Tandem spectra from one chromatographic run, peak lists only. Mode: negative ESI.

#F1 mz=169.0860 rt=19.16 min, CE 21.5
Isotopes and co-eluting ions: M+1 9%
54.080:6 69.919:9 69.923:54 71.049:7 125.096:100 169.085:34

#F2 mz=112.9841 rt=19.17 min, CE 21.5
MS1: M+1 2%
68.994:100 112.984:11

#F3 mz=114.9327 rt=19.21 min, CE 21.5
68.994:30 69.089:2 97.930:8 99.924:59 114.933:100

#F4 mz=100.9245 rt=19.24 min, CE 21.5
99.924:34 100.925:38 100.932:100 100.944:14

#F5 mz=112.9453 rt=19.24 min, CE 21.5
68.994:100

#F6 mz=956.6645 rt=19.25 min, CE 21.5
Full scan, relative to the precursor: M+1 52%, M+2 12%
68.994:12 112.984:100 842.674:3

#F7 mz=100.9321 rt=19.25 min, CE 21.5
99.924:32 100.900:1 100.925:34 100.932:100

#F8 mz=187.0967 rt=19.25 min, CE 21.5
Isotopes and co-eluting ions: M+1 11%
99.924:4 113.925:5 125.096:39 142.897:8 143.898:18 158.891:18 159.893:18 187.097:100

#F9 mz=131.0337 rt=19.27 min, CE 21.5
85.064:13 87.044:42 99.924:63 113.925:100 123.933:11 131.034:12

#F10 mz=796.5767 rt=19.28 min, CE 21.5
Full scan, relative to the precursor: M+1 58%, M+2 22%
100.932:15 115.919:40 158.974:100

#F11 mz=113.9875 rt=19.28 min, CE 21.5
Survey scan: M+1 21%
59.049:3 68.994:100 69.998:78 97.930:10 113.987:20

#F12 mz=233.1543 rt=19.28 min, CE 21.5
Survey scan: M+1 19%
70.880:8 83.048:2 97.100:1 200.939:2 201.939:3 233.154:100

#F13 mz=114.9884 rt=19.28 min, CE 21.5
68.994:32 70.902:3 75.983:3 87.119:3 97.924:3 97.929:15 99.924:100 102.031:2

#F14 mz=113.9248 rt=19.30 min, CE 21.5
59.048:2 68.994:79 69.998:73 97.930:13 113.925:100

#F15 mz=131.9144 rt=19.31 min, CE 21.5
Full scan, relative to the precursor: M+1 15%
99.924:14 100.932:5 115.919:100

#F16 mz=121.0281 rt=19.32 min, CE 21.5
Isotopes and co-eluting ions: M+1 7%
51.414:2 64.067:2 70.529:15 82.449:3 121.028:100

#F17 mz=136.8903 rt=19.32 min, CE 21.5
68.881:2 93.033:8 93.044:6 136.891:100

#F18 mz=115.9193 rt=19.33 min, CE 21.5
70.914:2 70.918:1 99.924:11 100.924:1 115.919:100

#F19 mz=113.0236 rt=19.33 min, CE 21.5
68.994:100 69.055:4

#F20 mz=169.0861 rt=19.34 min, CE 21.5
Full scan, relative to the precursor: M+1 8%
69.922:61 123.080:5 125.060:6 125.096:100 169.086:43

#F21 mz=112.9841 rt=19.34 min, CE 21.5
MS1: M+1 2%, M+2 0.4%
68.994:100 112.984:11

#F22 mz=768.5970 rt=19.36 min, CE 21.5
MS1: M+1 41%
68.994:11 112.984:100 402.778:2 517.737:2 750.991:2

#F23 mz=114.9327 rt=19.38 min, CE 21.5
68.994:32 97.930:10 99.924:60 114.933:100

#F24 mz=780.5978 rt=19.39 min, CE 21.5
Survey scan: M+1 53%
68.994:10 112.984:100 470.271:2

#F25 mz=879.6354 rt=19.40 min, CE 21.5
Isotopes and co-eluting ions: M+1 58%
164.807:39 219.259:83 263.769:38 270.789:40 434.038:47 607.652:39 661.745:42 843.676:100 879.639:46

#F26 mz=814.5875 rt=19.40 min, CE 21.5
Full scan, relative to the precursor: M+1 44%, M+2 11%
100.932:15 115.919:35 158.974:100 251.075:3 393.982:3

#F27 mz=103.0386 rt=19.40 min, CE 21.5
57.033:100 59.049:23 100.924:37 103.039:41

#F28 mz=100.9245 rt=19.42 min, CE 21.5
70.917:10 70.920:3 100.925:100

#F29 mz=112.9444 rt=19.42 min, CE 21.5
68.994:100

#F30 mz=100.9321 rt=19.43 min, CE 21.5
99.924:33 100.902:1 100.925:38 100.932:100 100.944:13 101.023:1

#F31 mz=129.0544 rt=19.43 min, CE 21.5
58.946:53 85.028:100 99.924:82 101.023:56 120.841:54 129.054:53

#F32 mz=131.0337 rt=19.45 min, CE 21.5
85.064:14 87.044:39 99.924:43 107.012:9 113.925:100 131.034:20

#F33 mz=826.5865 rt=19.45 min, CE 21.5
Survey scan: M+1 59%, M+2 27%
100.932:16 115.919:38 158.974:100 185.071:2 496.299:3 572.283:2

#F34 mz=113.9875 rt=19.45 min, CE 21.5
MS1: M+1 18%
68.994:100 69.998:79 97.930:12 105.021:2 113.988:18

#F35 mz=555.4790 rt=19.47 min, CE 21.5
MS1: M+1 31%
318.346:3 323.812:3 511.487:8 555.478:100

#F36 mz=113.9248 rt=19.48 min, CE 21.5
68.994:100 69.998:89 71.003:4 71.007:9 97.930:11 113.925:98

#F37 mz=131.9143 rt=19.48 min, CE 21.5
70.190:6 70.195:10 99.924:10 100.932:6 115.919:100

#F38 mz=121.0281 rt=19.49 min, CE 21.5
58.972:2 66.356:2 69.586:2 71.392:2 90.426:2 97.269:6 121.028:100

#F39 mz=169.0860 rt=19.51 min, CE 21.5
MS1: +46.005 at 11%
70.915:38 70.918:11 71.049:9 125.059:7 125.096:100 153.903:5 169.086:40

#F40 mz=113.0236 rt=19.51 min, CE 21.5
68.994:100

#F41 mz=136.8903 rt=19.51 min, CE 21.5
93.033:13 93.044:12 136.890:100

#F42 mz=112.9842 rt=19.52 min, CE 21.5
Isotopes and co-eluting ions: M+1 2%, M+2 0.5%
68.994:100 112.984:10

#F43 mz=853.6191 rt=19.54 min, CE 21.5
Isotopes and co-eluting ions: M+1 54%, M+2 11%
109.995:66 114.025:78 496.329:77 728.183:100

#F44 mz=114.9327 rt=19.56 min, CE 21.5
68.994:35 83.113:2 97.930:13 99.924:65 114.933:100

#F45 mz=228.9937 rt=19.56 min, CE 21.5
61.988:9 62.909:9 64.040:9 74.060:10 112.984:38 182.987:67 196.915:100 219.121:24

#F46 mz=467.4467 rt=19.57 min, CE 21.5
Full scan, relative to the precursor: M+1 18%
51.939:5 103.109:3 136.052:4 312.869:3 467.447:100

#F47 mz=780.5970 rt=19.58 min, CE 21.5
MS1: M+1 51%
68.994:12 71.037:4 112.984:100

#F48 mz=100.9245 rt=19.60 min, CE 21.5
99.924:33 100.925:36 100.932:100 101.023:1

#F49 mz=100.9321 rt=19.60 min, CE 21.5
58.929:1 70.914:2 70.918:3 100.932:100

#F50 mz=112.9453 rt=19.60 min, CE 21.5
68.994:100

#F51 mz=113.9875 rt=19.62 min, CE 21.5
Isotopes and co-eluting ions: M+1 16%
68.994:100 69.998:94 70.894:11 97.930:10 113.988:21

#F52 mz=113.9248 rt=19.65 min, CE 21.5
55.058:2 57.033:2 57.913:2 59.049:3 68.994:100 69.998:100 70.895:13 97.930:5 113.925:60

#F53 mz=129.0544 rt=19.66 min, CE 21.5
84.984:44 85.028:59 99.924:73 129.054:100

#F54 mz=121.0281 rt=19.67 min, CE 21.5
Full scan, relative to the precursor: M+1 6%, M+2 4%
56.284:2 70.548:5 70.552:10 79.836:2 82.001:2 85.620:2 93.742:2 121.028:100

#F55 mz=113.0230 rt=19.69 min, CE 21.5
68.994:100

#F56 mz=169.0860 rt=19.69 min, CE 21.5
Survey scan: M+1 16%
71.049:8 101.961:5 125.096:100 169.086:35

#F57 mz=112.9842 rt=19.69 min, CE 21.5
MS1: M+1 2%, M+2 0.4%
68.994:100 112.984:10

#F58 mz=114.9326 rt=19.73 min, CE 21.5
68.994:77 69.080:100 73.978:4 97.930:7 99.924:53 114.933:91

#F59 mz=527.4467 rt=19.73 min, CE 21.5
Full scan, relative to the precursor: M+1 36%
71.005:12 262.326:3 274.305:2 280.745:2 381.025:2 527.447:100

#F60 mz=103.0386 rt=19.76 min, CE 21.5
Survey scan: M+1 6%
57.033:100 59.049:25 68.922:12 71.038:67 103.039:27

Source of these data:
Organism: Solanum lycopersicum
Instrument: Thermo Q Exactive Plus Orbitrap
Method: C30 reversed phase, negative mode
Strain: Moneymaker
Extract: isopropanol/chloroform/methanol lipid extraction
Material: roots
Treatment: hypoxia (48 h waterlogging)
This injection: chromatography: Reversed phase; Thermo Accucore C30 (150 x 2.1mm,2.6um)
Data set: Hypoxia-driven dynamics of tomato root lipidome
